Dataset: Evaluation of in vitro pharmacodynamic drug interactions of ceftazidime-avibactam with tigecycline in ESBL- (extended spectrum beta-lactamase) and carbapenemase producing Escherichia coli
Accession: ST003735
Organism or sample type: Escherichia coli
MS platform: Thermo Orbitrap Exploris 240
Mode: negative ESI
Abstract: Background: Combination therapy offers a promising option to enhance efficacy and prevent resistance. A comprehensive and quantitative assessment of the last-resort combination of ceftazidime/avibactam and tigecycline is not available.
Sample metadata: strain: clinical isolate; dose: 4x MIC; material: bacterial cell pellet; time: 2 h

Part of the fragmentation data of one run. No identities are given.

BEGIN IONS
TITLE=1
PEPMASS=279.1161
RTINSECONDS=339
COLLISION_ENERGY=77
59.0140 11
137.1048 100
200.1517 10
237.1084 9
279.1158 20
END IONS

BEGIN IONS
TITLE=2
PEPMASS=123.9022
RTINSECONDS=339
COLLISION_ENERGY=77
43.8139 6
52.0741 6
59.4697 6
73.5736 5
76.3515 6
85.9018 6
123.9022 100
END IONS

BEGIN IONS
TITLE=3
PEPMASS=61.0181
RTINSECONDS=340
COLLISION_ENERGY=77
61.0181 100
END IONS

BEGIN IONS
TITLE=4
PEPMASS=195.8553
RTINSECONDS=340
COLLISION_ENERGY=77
45.9936 4
52.9117 2
61.9884 100
195.8541 2
END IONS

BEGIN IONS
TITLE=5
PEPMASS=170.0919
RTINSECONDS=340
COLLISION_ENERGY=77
72.0091 39
97.0757 14
109.0752 16
153.0655 100
170.0916 53
END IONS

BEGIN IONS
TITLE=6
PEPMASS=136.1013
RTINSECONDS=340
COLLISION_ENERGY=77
41.8538 2
50.1296 2
53.7575 2
53.8579 2
60.1070 2
83.3651 2
136.1008 100
END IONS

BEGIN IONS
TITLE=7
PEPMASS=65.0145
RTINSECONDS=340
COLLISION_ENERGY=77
65.0146 100
END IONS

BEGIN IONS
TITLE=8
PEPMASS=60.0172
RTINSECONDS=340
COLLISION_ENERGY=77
60.0173 100
END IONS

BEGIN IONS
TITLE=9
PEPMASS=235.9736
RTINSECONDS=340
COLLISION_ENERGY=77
58.1001 7
59.0139 100
94.6800 7
97.0630 8
127.9630 7
129.2408 7
151.2102 8
END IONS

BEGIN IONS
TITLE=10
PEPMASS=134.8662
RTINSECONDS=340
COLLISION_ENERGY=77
51.1641 2
54.6068 2
80.3278 2
86.8592 2
134.8656 100
END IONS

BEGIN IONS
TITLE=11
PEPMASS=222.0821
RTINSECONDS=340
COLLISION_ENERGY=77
61.9884 100
123.9020 47
209.9055 5
222.0789 6
END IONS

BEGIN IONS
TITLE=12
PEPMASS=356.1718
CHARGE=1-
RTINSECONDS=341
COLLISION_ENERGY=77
60.9398 90
61.9888 100
202.8368 68
221.7607 73
301.6789 78
307.9188 69
END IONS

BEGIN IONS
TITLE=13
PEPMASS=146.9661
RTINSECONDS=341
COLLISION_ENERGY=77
45.9935 4
61.9884 100
END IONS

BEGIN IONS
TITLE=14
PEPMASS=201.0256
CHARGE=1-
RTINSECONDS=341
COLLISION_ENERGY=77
59.0139 100
61.9885 3
157.0355 7
201.0256 4
END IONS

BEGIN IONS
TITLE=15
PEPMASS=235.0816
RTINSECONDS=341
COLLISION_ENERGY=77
59.0140 73
62.9138 7
137.1048 100
140.9764 6
END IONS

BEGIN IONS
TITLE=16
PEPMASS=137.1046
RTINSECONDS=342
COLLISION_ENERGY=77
136.8630 1
137.0686 1
137.0764 1
137.0831 1
137.1047 100
137.1273 1
137.1318 1
137.1498 1
END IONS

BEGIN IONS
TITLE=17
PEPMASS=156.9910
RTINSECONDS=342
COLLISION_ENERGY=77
53.4550 8
57.2681 7
59.0139 100
60.6036 8
71.4937 8
106.8013 7
END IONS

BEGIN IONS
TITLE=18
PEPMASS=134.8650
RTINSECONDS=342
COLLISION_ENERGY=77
47.1329 1
48.8492 2
111.2786 2
134.8656 100
END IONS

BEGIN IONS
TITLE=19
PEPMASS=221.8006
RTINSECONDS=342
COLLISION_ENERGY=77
61.9884 100
123.9025 54
221.8016 9
END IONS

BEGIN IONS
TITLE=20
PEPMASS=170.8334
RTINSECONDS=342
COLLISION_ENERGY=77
136.9791 5
170.8334 100
END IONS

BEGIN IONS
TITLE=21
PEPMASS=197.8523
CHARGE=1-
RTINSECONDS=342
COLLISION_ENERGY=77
45.9937 4
61.9884 100
197.8530 4
END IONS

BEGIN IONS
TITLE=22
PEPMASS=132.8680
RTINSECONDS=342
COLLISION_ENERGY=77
43.3385 1
65.0578 1
90.7291 2
132.8681 100
END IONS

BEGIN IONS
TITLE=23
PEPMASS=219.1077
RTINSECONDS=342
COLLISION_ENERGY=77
59.0140 5
80.9173 2
137.1047 100
145.8805 2
END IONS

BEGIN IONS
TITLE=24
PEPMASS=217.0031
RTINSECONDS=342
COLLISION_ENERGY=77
59.0139 100
174.9929 24
217.0036 7
END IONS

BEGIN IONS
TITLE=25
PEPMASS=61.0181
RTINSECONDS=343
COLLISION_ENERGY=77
61.0181 100
END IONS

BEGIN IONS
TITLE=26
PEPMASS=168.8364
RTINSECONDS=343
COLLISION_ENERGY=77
40.2338 7
56.2633 6
57.6755 7
86.4635 6
91.6626 7
168.8363 100
END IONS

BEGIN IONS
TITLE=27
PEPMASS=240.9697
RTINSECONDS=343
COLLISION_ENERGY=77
59.0139 100
85.0077 4
146.9356 5
END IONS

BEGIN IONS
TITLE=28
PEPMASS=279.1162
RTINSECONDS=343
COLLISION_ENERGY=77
59.0140 11
85.1060 6
89.1239 6
137.1048 100
237.1064 8
279.1134 9
END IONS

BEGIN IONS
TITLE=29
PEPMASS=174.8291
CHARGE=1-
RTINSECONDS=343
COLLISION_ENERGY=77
49.2035 17
174.8286 100
END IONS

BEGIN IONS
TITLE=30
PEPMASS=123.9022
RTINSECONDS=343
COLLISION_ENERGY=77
41.0145 5
41.2822 6
41.5914 5
44.9260 5
51.3868 6
56.6933 6
63.5101 5
79.2531 6
79.4086 5
80.2320 6
121.4084 6
123.9023 100
END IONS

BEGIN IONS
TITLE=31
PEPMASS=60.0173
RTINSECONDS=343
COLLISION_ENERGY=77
60.0173 100
END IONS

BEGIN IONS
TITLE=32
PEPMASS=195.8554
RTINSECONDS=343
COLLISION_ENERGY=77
45.9935 3
61.9884 100
195.8565 3
END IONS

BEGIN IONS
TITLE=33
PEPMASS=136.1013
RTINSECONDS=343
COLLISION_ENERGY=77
51.8804 2
55.7284 2
56.0463 2
60.2604 2
65.5648 2
111.2344 2
136.1007 100
END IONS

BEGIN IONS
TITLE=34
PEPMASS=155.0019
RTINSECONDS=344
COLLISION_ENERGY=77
41.9987 18
61.0240 12
111.0203 100
145.8998 12
END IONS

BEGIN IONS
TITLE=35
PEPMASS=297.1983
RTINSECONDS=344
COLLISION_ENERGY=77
66.1963 8
137.1048 100
142.6054 8
END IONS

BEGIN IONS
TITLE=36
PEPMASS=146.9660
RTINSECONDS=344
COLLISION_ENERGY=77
45.9936 4
61.9884 100
END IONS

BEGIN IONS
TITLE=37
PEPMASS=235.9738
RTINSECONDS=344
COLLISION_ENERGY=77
59.0138 100
122.0939 7
137.0096 8
176.9613 7
END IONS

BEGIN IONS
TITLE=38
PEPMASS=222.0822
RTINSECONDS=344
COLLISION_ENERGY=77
61.0727 8
61.9884 100
67.9792 7
123.9023 59
END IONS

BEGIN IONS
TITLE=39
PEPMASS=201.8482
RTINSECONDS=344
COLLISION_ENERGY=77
51.4609 6
59.0139 85
60.0176 9
61.9885 100
64.4084 5
79.3608 6
127.3178 7
END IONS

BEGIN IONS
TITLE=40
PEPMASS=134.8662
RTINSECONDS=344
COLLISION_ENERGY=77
46.9732 1
134.8655 100
END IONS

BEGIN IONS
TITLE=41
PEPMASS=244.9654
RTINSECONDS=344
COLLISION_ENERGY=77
57.7963 10
59.0140 100
111.9026 10
140.5008 10
170.8731 11
END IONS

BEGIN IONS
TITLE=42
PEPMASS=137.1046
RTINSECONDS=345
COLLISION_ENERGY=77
136.8631 2
137.0772 1
137.0829 1
137.1047 100
137.1326 1
END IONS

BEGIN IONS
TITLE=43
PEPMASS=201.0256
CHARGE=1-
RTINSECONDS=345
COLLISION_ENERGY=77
59.0139 100
61.9887 3
157.0358 7
201.0270 5
END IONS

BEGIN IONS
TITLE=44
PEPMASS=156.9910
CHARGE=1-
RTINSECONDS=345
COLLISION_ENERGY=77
59.0139 100
99.0477 7
112.9227 12
END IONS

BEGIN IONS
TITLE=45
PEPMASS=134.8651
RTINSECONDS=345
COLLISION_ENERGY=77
62.0582 2
75.9700 2
107.0046 2
134.8656 100
END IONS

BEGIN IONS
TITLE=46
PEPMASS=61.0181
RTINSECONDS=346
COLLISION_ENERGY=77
61.0181 100
END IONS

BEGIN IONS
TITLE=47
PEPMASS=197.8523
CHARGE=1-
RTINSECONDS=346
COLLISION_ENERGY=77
45.9934 2
61.9884 100
197.8533 3
END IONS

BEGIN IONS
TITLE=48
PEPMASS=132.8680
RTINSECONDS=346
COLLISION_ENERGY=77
65.7380 1
132.8680 100
END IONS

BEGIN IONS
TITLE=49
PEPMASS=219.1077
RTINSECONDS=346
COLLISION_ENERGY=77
52.9511 4
52.9546 4
59.0140 9
65.9933 4
137.1047 100
END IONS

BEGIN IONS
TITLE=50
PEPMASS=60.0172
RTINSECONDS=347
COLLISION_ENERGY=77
60.0173 100
END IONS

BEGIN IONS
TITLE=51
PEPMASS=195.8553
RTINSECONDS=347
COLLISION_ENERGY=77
45.9935 3
61.9884 100
82.6558 2
83.5594 2
END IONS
